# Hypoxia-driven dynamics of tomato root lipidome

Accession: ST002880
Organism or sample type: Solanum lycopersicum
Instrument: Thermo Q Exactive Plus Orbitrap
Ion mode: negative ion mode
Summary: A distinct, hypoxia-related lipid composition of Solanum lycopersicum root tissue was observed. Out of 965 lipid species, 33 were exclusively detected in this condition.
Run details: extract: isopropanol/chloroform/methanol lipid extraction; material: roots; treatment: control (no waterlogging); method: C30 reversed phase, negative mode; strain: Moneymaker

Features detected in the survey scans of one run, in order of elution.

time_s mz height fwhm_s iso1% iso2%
93 150.980 6.8e4 18 - -
93 144.044 5.3e4 40 - -
94 115.915 1.7e5 10 - -
94 267.197 1.3e5 16 - -
94 144.916 1.2e5 19 - -
94 257.819 5.2e4 10 - -
96 197.807 4.3e5 10 - -
96 195.810 3.2e5 11 - -
96 207.836 2.0e5 8 - -
96 163.896 1.8e5 32 - -
96 163.839 1.7e5 8 - -
96 104.928 5.1e4 62 - -
98 173.925 4.3e5 14 - -
98 119.923 1.1e5 143 - -
98 215.868 1.0e5 13 - -
98 144.928 9.4e4 26 - -
99 148.918 3.3e5 172 - -
99 332.827 1.2e5 21 - -
99 144.928 1.2e5 35 - -
99 161.935 6.8e4 57 - -
101 130.928 4.7e5 18 - -
101 196.921 2.0e5 280 - -
101 152.977 6.3e4 13 - -
101 129.878 5.6e4 21 - -
101 203.936 5.3e4 16 - -
102 160.935 4.2e5 85 - -
102 180.973 3.8e5 43 - -
102 115.923 2.1e5 129 - -
102 442.198 2.1e5 8 - -
102 229.181 1.7e5 22 - -
102 481.202 1.1e5 14 - -
102 362.876 1.1e5 42 - -
102 573.234 1.1e5 18 - -
102 314.861 9.8e4 27 - -
102 171.138 9.7e4 19 - -
102 115.925 9.7e4 51 - -
102 207.175 7.0e4 10 - -
102 331.829 6.6e4 32 - -
102 132.872 6.0e4 49 - -
102 225.897 5.5e4 16 - -
